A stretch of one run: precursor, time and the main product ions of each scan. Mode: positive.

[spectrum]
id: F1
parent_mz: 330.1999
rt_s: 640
300.150   7%
299.148   100%
298.143   54%
294.126   7%
270.148   6%
254.155   28%
216.103   32%
211.099   36%
210.088   21%
196.077   6%
185.083   45%
184.077   63%
183.062   6%
168.077   14%
167.074   17%
166.065   69%
156.082   18%
86.098   8%

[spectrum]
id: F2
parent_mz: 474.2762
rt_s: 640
456.228   6%
456.185   25%
297.118   5%
287.095   7%
272.168   6%
242.118   10%
234.168   10%
233.164   4%
230.112   6%
217.132   5%
214.124   40%
213.124   100%
144.102   6%
121.085   5%
120.078   15%
116.070   11%
86.095   6%
70.067   21%

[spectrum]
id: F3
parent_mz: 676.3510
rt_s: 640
640.201   2%
632.283   3%
605.312   5%
569.203   2%
386.118   2%
378.127   4%
362.165   6%
337.174   100%
336.150   3%
238.106   13%
211.139   4%
116.071   2%

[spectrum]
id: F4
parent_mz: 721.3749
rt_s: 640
703.263   5%
703.225   17%
451.095   3%
382.193   100%
382.109   6%
380.155   3%
378.138   3%
364.160   7%
338.148   3%
283.129   10%
213.122   2%

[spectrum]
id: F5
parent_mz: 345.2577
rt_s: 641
309.142   10%
299.186   10%
253.097   9%
241.123   9%
216.096   8%
214.162   25%
186.167   99%
185.163   70%
149.105   9%
129.107   13%
128.107   15%
87.101   48%
86.098   100%
73.085   24%
72.082   56%
70.072   11%
69.069   10%
55.059   19%

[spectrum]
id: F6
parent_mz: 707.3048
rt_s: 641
592.235   50%
564.263   4%
564.240   14%
429.173   15%
429.147   3%
401.201   4%
401.181   23%
368.215   100%
368.171   6%
368.148   4%
367.238   5%
366.236   11%
362.171   18%
255.139   6%
255.121   3%
209.096   4%
193.098   16%
136.076   12%

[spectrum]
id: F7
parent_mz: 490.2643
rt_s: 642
490.257   100%
472.228   10%
375.209   12%
358.207   4%
358.198   6%
322.128   6%
320.164   5%
280.125   20%
263.137   11%
261.138   4%
213.124   4%
211.141   21%
205.097   5%
205.090   5%
183.147   44%
120.079   12%
86.097   7%
70.068   16%

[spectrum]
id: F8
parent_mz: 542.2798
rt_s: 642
542.277   51%
524.274   20%
524.231   6%
395.227   74%
377.158   3%
367.233   100%
282.151   16%
278.118   3%
261.145   46%
254.150   19%
199.179   8%
199.169   4%
169.056   4%
148.063   4%
143.122   3%
130.053   5%
86.098   69%
69.072   4%

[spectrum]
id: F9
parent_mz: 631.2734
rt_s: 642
631.267   46%
613.237   10%
516.206   75%
488.255   14%
369.137   100%
368.175   11%
368.152   21%
352.109   19%
288.135   12%
263.145   14%
263.134   14%
249.127   11%
241.083   20%
240.098   45%
129.064   15%
120.078   13%
116.068   17%
84.045   9%

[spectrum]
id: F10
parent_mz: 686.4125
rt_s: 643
686.412   10%
668.282   10%
540.247   16%
460.225   9%
347.254   15%
347.233   88%
346.230   100%
341.016   12%
332.158   12%
329.224   11%
234.159   16%
234.147   20%
233.150   38%
216.140   27%
215.140   68%
209.087   10%
187.143   35%
86.097   10%

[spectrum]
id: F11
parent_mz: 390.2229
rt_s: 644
357.067   9%
259.131   7%
258.139   4%
252.973   3%
245.185   5%
231.133   100%
213.127   4%
212.092   5%
186.107   6%
185.127   3%
145.059   13%
144.100   6%
118.050   30%
86.098   32%
84.046   3%
72.082   3%
72.047   10%
69.070   3%

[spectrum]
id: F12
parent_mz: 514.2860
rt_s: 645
496.297   27%
424.175   19%
399.229   20%
399.208   24%
395.229   98%
367.235   100%
296.160   42%
286.140   17%
268.158   15%
219.147   11%
219.132   26%
201.025   11%
187.079   18%
144.105   15%
143.118   23%
130.089   22%
86.099   12%
72.083   42%

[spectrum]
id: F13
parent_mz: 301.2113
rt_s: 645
273.120   26%
188.123   26%
170.080   25%
162.049   12%
152.070   13%
149.061   29%
142.092   13%
142.084   20%
132.101   42%
127.011   14%
124.075   71%
116.069   15%
103.056   20%
99.044   100%
86.098   52%
77.040   15%
71.050   26%
70.068   72%

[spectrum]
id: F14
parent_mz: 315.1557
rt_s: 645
271.149   59%
225.120   40%
223.135   67%
197.135   63%
197.121   63%
195.080   63%
185.070   86%
183.080   36%
172.101   53%
172.083   35%
167.081   35%
167.013   46%
163.124   34%
151.020   33%
150.114   33%
110.061   42%
99.046   36%
86.101   100%

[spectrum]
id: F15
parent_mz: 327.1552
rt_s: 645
309.167   7%
309.142   12%
281.188   22%
281.100   10%
251.038   19%
226.090   13%
214.059   11%
180.101   10%
168.064   26%
152.107   100%
152.064   21%
149.064   8%
134.099   12%
124.110   7%
124.038   9%
98.984   21%
96.044   8%
84.046   11%

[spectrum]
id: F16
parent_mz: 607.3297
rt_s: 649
607.323   7%
590.346   2%
589.148   2%
543.181   2%
383.159   3%
378.203   100%
378.135   5%
376.998   2%
345.056   3%
295.093   2%
281.144   12%
268.089   2%
235.145   4%
182.078   2%

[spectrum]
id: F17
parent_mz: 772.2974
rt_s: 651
754.314   3%
754.257   3%
528.175   100%
510.164   5%
484.197   4%
484.182   4%
482.164   3%
466.178   3%
429.266   3%
399.205   3%
398.204   3%
301.067   2%
299.045   12%
284.059   6%
283.077   6%
256.066   3%
240.068   3%
240.054   2%

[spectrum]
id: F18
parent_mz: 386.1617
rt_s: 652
345.054   9%
301.075   7%
299.047   70%
284.089   3%
283.076   100%
271.056   6%
264.103   73%
245.131   17%
217.132   4%
215.141   5%
159.011   5%
154.077   4%
144.102   14%
142.042   3%
136.007   4%
120.083   5%
91.055   6%
70.067   9%

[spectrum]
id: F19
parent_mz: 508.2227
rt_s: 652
386.164   3%
301.090   2%
283.074   70%
282.179   4%
264.101   100%
263.259   3%
256.053   2%
245.125   15%
217.131   4%
201.140   3%
142.042   4%
136.009   2%
120.083   3%
120.047   2%

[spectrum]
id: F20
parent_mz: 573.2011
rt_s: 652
527.188   10%
344.255   5%
329.083   48%
301.086   5%
283.076   100%
213.161   3%
185.165   4%

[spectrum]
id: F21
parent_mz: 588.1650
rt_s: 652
542.176   19%
542.151   31%
451.115   62%
345.050   38%
344.255   77%
344.053   44%
299.047   100%
298.057   27%
298.042   27%
297.054   39%
283.080   24%
245.182   16%
245.134   24%
235.141   22%
213.161   47%
213.122   80%
201.118   29%
173.120   22%

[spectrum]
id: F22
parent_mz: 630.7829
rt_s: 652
386.667   7%
386.652   3%
386.154   6%
301.085   3%
284.083   13%
283.076   46%
264.102   100%
263.759   3%
246.133   5%
245.128   12%
217.133   4%
201.138   4%
120.081   4%

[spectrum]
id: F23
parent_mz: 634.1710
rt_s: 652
588.168   32%
542.161   48%
534.221   9%
451.111   10%
390.049   16%
345.056   20%
344.046   100%
341.037   7%
317.063   7%
314.028   8%
301.039   11%
300.058   17%
299.046   42%
298.040   18%
261.178   6%
211.984   8%
201.116   17%
173.121   19%

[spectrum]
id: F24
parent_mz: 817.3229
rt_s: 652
573.202   32%
527.192   29%
329.081   100%
283.074   49%
282.172   3%

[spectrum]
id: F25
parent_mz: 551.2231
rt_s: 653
533.210   100%
515.216   4%
513.199   4%
442.151   8%
351.106   6%
307.106   5%
305.114   2%
289.094   27%
283.071   3%
261.099   5%
241.092   3%

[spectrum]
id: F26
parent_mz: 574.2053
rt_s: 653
556.187   2%
528.196   10%
330.079   45%
329.080   37%
302.092   8%
301.087   4%
284.077   97%
283.193   3%
283.075   100%
264.094   3%
259.091   2%
186.171   2%

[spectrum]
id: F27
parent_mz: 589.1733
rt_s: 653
589.174   2%
571.257   3%
543.168   20%
456.190   2%
428.184   2%
345.052   49%
342.055   3%
327.129   2%
317.053   6%
301.065   7%
300.051   3%
299.048   100%
271.053   3%
214.124   2%

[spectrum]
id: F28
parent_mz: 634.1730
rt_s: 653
588.170   17%
588.147   7%
542.156   67%
451.124   7%
451.099   10%
390.053   32%
345.049   17%
344.047   100%
344.004   5%
332.046   5%
301.043   19%
300.051   18%
299.048   39%
298.038   12%
272.069   6%
245.123   9%
201.115   14%
173.120   19%

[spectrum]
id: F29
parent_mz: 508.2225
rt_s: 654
508.225   3%
490.223   3%
386.151   4%
301.088   2%
283.076   72%
282.201   3%
264.103   100%
263.272   6%
245.127   15%
243.120   2%
227.119   2%
218.066   2%
172.103   3%
154.076   2%
136.011   3%
120.080   5%

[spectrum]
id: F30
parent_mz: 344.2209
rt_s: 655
298.061   2%
245.186   17%
231.164   3%
213.159   25%
185.165   87%
132.105   2%
86.098   100%
72.082   50%
69.071   7%
55.056   8%

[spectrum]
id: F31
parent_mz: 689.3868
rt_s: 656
671.227   8%
445.140   4%
412.110   3%
374.173   8%
373.245   6%
332.027   3%
316.224   100%
298.209   3%
245.194   4%
245.181   7%
209.089   5%
185.128   94%
181.096   4%
166.081   8%
157.133   70%
132.102   4%
120.083   4%
86.098   13%

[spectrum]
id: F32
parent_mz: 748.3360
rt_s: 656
504.167   5%
412.117   7%
375.242   11%
375.175   100%
374.248   10%
374.171   94%
373.256   6%
356.157   7%
243.137   8%
210.096   18%
209.093   52%
182.098   13%
181.097   40%
167.089   32%
166.086   93%
121.086   7%
120.081   23%
70.067   8%

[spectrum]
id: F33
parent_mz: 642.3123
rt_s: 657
642.316   8%
527.212   3%
397.149   10%
396.146   7%
378.124   2%
374.165   100%
368.146   2%
356.155   3%
336.184   4%
328.160   6%
305.148   3%
263.137   6%
227.055   2%
209.090   47%
181.097   45%
166.085   98%
120.080   21%
70.068   7%

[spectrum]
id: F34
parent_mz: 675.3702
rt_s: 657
675.371   5%
396.154   11%
375.151   6%
374.172   19%
302.209   100%
302.145   6%
284.196   14%
245.192   4%
239.177   4%
209.097   4%
209.085   5%
185.124   4%
181.099   10%
171.112   74%
166.089   11%
143.118   77%
132.104   17%
86.098   18%

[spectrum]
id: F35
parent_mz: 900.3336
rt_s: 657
900.333   18%
787.303   5%
705.191   7%
656.263   4%
656.229   6%
619.238   4%
573.175   14%
527.265   7%
527.188   6%
526.297   4%
526.236   9%
441.142   55%
412.127   8%
412.106   8%
309.096   100%
195.060   4%
177.053   55%
145.032   7%

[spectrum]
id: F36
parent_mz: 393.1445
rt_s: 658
368.128   29%
350.129   33%
265.042   34%
257.108   33%
250.163   33%
247.034   37%
218.119   18%
210.093   19%
209.092   32%
201.122   16%
200.107   26%
188.035   56%
186.020   27%
181.096   18%
166.086   49%
137.080   20%
120.082   100%
70.067   40%

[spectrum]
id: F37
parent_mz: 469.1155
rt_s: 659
469.120   11%
428.089   100%
410.089   26%
384.085   9%
382.071   11%
361.151   7%
281.022   62%
265.046   6%
265.027   43%
241.090   13%
237.033   15%
235.015   28%
208.994   27%
207.020   10%
191.083   25%
163.088   6%
155.970   7%
123.985   6%

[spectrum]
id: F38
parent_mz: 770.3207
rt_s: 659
770.325   19%
752.356   6%
397.194   3%
397.154   100%
396.196   3%
396.149   89%
250.097   3%
250.083   3%
249.081   9%
231.073   5%

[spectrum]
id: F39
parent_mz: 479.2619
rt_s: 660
461.239   97%
435.225   26%
433.203   77%
433.159   34%
415.172   34%
415.143   34%
382.190   32%
366.174   79%
348.167   100%
336.173   30%
290.088   28%
238.106   25%
233.095   44%
229.157   28%
222.071   25%
136.076   60%
110.075   39%
70.068   28%

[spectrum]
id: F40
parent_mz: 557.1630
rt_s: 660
555.393   27%
539.242   100%
539.186   27%
513.188   39%
479.085   25%
459.226   25%
410.227   35%
313.175   20%
279.176   38%
279.156   10%
269.137   9%
257.183   28%
257.177   55%
151.068   7%
144.100   41%
70.067   29%

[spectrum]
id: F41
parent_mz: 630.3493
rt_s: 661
515.220   5%
486.309   2%
436.140   2%
407.119   2%
368.164   7%
368.139   3%
263.136   2%
257.184   100%
224.077   3%
222.085   3%
144.102   67%
86.097   4%

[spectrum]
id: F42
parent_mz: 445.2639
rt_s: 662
445.261   49%
427.201   16%
399.134   21%
341.019   22%
314.173   36%
286.152   12%
239.134   8%
231.167   58%
215.103   100%
201.113   12%
189.117   9%
187.106   81%
170.083   16%
155.082   6%
130.085   22%
86.098   19%
84.076   14%
72.080   41%

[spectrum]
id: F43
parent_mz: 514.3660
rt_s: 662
496.242   19%
470.204   7%
466.172   7%
399.232   12%
367.081   6%
343.180   6%
300.156   12%
282.175   8%
279.173   7%
258.190   69%
257.186   76%
226.122   11%
214.119   6%
157.077   5%
145.104   43%
144.102   100%
86.099   15%
70.067   9%

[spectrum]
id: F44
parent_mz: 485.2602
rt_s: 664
485.265   25%
467.234   7%
467.189   24%
426.156   10%
352.126   9%
338.207   55%
310.208   28%
264.137   6%
261.144   100%
197.137   12%
197.123   15%
169.130   6%
148.061   44%
148.050   8%
144.096   8%
86.098   92%
84.046   27%
69.075   9%

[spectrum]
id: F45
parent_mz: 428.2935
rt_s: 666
410.210   48%
410.162   24%
311.131   21%
283.140   100%
278.102   46%
272.101   33%
216.143   58%
215.135   41%
214.173   52%
213.156   95%
186.165   41%
185.161   49%
136.075   83%
117.070   26%
116.068   34%
110.064   25%
72.083   64%
70.070   33%

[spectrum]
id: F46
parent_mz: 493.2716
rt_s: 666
475.197   68%
452.041   15%
433.150   14%
419.138   28%
396.167   21%
334.171   19%
301.095   18%
296.145   24%
263.136   39%
249.093   84%
247.117   16%
247.094   16%
237.129   21%
221.104   100%
199.180   19%
176.081   18%
110.072   27%
86.099   22%

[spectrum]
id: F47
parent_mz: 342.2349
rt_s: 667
342.235   7%
296.182   5%
231.170   3%
229.155   47%
211.141   4%
211.108   6%
197.128   11%
183.148   4%
183.113   100%
155.118   10%
138.091   18%
132.102   41%
118.087   4%
86.098   75%
84.046   43%
72.083   56%
70.067   30%
55.058   9%

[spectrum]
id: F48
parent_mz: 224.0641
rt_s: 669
208.030   92%
207.029   5%
206.117   8%
191.998   100%
190.993   18%
182.072   5%
178.081   10%
176.971   10%
165.983   7%
165.024   31%
164.016   17%
161.951   7%
160.079   9%
150.053   9%
147.015   14%
134.025   9%
133.010   9%
119.999   14%

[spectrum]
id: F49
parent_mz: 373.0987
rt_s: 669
357.077   18%
357.061   36%
355.160   29%
283.042   41%
270.135   13%
268.998   100%
267.990   14%
267.011   19%
262.103   13%
253.124   12%
252.979   34%
252.963   57%
226.120   12%
191.102   21%
138.092   14%
126.057   23%
73.050   25%
70.069   12%

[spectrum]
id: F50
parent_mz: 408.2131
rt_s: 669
408.209   100%
291.151   5%
277.131   5%
249.113   5%
242.147   8%
226.122   5%
225.123   4%
215.136   19%
213.063   4%
198.082   5%
198.076   5%
197.130   6%
180.063   9%
166.085   5%
149.021   4%
120.083   9%
86.096   10%
84.043   5%

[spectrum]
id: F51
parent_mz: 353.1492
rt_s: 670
350.134   13%
335.194   54%
325.157   18%
308.113   12%
307.178   12%
282.153   14%
280.137   14%
262.101   12%
187.084   13%
178.117   14%
178.086   100%
175.088   16%
161.057   31%
160.075   21%
151.081   12%
132.080   18%
122.062   42%
120.083   21%

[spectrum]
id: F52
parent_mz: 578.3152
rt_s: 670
560.227   14%
560.162   11%
542.308   11%
464.210   8%
459.279   13%
459.258   10%
459.233   11%
441.246   25%
431.254   11%
358.210   43%
285.039   8%
245.128   100%
233.162   27%
217.133   68%
215.142   10%
203.097   12%
120.080   23%
70.067   24%

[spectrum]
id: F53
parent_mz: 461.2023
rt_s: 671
461.199   65%
425.123   5%
318.140   11%
300.124   6%
296.124   6%
286.183   8%
278.117   5%
263.139   100%
207.117   9%
199.072   7%
181.056   8%
171.078   6%
126.053   8%
120.080   77%
116.069   76%
115.058   8%
70.067   49%
60.051   6%

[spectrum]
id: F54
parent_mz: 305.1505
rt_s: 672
305.154   100%
259.097   12%
249.160   12%
246.073   12%
232.131   16%
231.077   15%
203.071   15%
201.061   14%
174.049   13%
164.069   20%
162.053   29%
159.086   13%
146.053   22%
145.074   34%
134.099   18%
119.057   22%
114.949   11%
70.068   15%

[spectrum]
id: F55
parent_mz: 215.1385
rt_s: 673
199.066   17%
187.124   25%
171.095   100%
91.054   29%
72.937   5%
70.067   20%

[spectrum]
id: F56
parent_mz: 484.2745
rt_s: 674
466.298   24%
395.266   33%
395.238   58%
395.214   39%
387.131   26%
369.254   43%
367.239   63%
282.185   100%
282.135   45%
254.151   27%
211.143   78%
203.139   29%
185.130   28%
183.152   68%
157.137   39%
128.069   24%
86.099   78%
70.067   39%

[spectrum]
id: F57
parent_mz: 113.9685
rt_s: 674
100.944   7%
73.046   14%
72.937   100%
71.932   6%
55.935   64%
55.058   2%

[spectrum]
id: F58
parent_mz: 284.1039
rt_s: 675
284.106   16%
239.140   7%
238.101   10%
209.071   51%
181.077   100%
179.057   10%
166.073   18%
154.064   55%
153.055   17%
149.076   4%
149.054   8%
130.067   12%
128.055   17%
127.050   9%
126.041   5%
125.022   7%
107.053   6%
73.030   4%

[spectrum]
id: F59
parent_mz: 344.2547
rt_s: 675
327.085   4%
298.139   4%
281.093   4%
231.169   19%
213.160   25%
213.070   2%
200.073   3%
185.164   86%
157.171   3%
132.101   4%
100.071   3%
86.098   100%
81.036   2%
72.083   43%
69.072   10%
55.057   5%

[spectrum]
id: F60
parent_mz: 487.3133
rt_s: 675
469.300   32%
412.221   30%
340.257   34%
279.131   18%
261.143   100%
255.133   61%
239.112   17%
227.184   55%
227.099   22%
215.132   27%
213.154   40%
212.117   21%
203.085   21%
199.181   59%
185.167   32%
144.105   31%
116.067   16%
86.098   64%

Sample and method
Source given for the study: vinegar
Instrument: Agilent 5977B,  TripleTOF5600
Material: commercial vinegar
Study: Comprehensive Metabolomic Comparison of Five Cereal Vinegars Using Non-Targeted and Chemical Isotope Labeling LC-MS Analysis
